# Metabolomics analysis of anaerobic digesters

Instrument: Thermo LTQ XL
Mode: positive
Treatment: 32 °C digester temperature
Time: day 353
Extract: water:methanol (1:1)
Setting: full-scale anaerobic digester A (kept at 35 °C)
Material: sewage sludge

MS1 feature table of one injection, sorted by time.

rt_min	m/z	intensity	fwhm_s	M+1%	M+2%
8.05	567.328	1.4e4	24	-	-
8.05	326.067	1.1e4	27	-	-
8.05	83.060	1.0e4	32	-	-
8.05	416.329	9.1e3	7	-	-
8.07	380.301	3.9e4	8	73	-
8.07	433.740	1.8e4	16	61	-
8.08	453.343	1.7e5	6	37	-
8.08	287.116	9.8e4	6	-	-
8.08	472.316	7.7e4	8	53	-
8.08	138.091	7.3e4	7	-	-
8.08	423.275	5.3e4	11	32	-
8.08	500.380	2.2e4	4	-	-
8.08	253.085	2.0e4	8	-	-
8.08	382.778	1.7e4	9	-	-
8.08	121.064	1.7e4	12	-	-
8.08	387.246	1.1e4	8	-	-
8.08	114.893	1.1e4	6	-	-
8.08	444.204	1.0e4	14	-	-
8.08	503.376	9.2e3	35	-	-
8.08	97.076	9.0e3	6	-	-
8.08	104.739	8.9e3	13	-	-
8.10	202.180	3.1e4	13	-	-
8.10	464.333	1.8e4	5	-	-
8.10	295.165	1.1e4	31	-	-
8.10	448.806	8.6e3	11	-	-
8.10	475.324	8.4e3	14	-	-
8.11	402.313	5.9e4	7	45	-
8.11	412.778	3.8e4	8	-	-
8.11	483.312	1.6e4	17	62	-
8.11	107.055	1.5e4	6	-	-
8.11	404.792	1.2e4	8	-	-
8.13	79.989	3.6e5	6	-	-
8.13	286.121	1.4e4	22	-	-
8.13	438.343	8.4e3	7	-	-
8.13	309.181	8.2e3	12	-	-
8.14	112.895	1.9e4	38	-	-
8.14	334.274	1.1e4	8	-	-
8.14	124.088	9.4e3	12	-	-
8.16	87.091	9.9e3	10	-	-
8.16	364.091	8.8e3	14	-	-
8.17	60.044	3.6e5	5	2	-
8.17	479.278	1.6e4	13	-	-
8.17	100.112	1.1e4	15	-	-
8.19	165.109	1.1e5	29	-	-
8.19	424.327	4.7e4	12	-	-
8.19	434.791	3.8e4	6	-	-
8.19	192.141	3.3e4	13	-	-
8.19	426.804	1.1e4	8	-	-
8.19	427.783	1.0e4	6	-	-
8.20	112.895	1.7e4	37	-	-
8.20	316.223	1.5e4	14	-	-
8.20	460.355	9.1e3	7	-	-
8.20	164.140	7.8e3	26	-	-
8.22	164.107	3.9e4	4	-	-
8.22	114.091	1.8e4	39	-	-
8.22	378.322	8.5e3	11	-	-
8.22	97.076	8.2e3	12	-	-
8.22	165.116	7.9e3	26	-	-
8.23	445.288	4.1e4	13	55	-
8.23	455.752	2.6e4	15	34	-
8.23	409.259	2.4e4	10	-	-
8.23	435.293	2.0e4	7	-	-
8.23	424.829	2.0e4	13	-	-
8.23	466.217	1.9e4	8	-	-
8.23	164.120	1.0e4	19	-	-
8.23	237.123	1.0e4	22	-	-
8.23	441.809	8.0e3	5	-	-
8.25	330.239	1.3e4	14	-	-
8.25	199.180	9.9e3	12	-	-
8.26	166.106	7.4e4	57	-	-
8.26	81.988	2.3e4	18	-	-
8.26	449.796	1.3e4	10	-	-
8.26	482.369	9.3e3	7	69	-
8.26	243.287	8.8e3	32	-	-
8.28	456.804	6.8e4	4	28	-
8.28	446.340	5.3e4	6	38	-
8.28	286.108	1.6e4	9	-	-
8.28	492.833	1.4e4	4	-	-
8.28	306.263	1.4e4	4	-	-
8.28	448.817	1.3e4	4	-	-
8.28	391.284	1.0e4	27	-	-
8.28	164.171	8.8e3	79	-	-
8.28	82.970	8.1e3	14	-	-
8.28	398.002	7.8e3	9	-	-
8.29	431.272	2.2e4	16	-	-
8.29	419.277	1.2e4	5	-	-
8.29	114.091	1.2e4	15	-	-
8.29	411.322	1.1e4	32	-	-
8.29	81.044	8.6e3	13	-	-
8.31	64.015	2.0e5	26	-	-
8.31	165.109	1.1e5	8	-	-
8.31	268.097	1.8e4	15	-	-
8.31	611.355	1.0e4	46	-	-
8.31	346.233	8.7e3	21	-	-
8.31	419.724	8.0e3	15	-	-
8.32	120.966	2.8e4	29	-	-
8.32	467.803	2.0e4	10	-	-
8.32	102.074	1.5e4	12	-	-
8.32	95.060	1.4e4	11	-	-
8.32	73.076	1.2e4	11	-	-
